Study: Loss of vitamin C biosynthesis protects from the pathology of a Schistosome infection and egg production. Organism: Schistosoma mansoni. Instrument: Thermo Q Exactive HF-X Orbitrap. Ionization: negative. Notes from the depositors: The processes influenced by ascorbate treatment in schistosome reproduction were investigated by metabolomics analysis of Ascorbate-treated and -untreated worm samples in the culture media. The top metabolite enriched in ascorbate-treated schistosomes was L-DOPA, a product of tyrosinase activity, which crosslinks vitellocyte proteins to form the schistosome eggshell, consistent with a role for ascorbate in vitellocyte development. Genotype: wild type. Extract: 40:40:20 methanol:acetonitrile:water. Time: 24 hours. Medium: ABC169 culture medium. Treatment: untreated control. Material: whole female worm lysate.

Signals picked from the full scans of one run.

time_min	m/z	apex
11.25	128.036	2.9e6
11.25	360.971	6.8e5
11.25	237.871	4.7e5
11.25	162.893	3.9e5
11.25	236.870	3.4e5
11.25	242.873	2.8e5
11.25	156.895	2.3e5
11.25	202.943	1.9e5
11.25	164.895	1.9e5
11.27	194.906	2.7e6
11.27	238.870	5.4e5
11.27	239.871	2.6e5
11.27	475.168	2.1e5
11.27	191.016	1.8e5
11.27	158.893	1.4e5
11.29	164.980	5.2e5
11.29	121.005	1.5e5
11.29	340.993	1.2e5
11.31	116.928	2.0e6
11.31	101.024	1.4e6
11.31	175.025	2.3e5
11.31	263.041	1.0e5
11.33	119.011	1.5e5
11.33	255.156	1.4e5
11.35	114.056	2.8e6
11.37	94.981	2.2e6
11.39	179.014	1.7e6
11.39	368.999	1.7e5
11.42	485.198	1.2e6
11.42	255.229	1.8e5
11.42	114.936	1.4e5
11.44	101.061	1.9e6
11.46	199.170	2.0e5
11.52	272.472	2.1e5
11.54	134.895	2.0e6
11.54	442.017	1.2e6
11.54	191.022	7.4e5
11.54	603.973	6.6e5
11.54	543.965	5.6e5
11.54	174.992	2.9e5
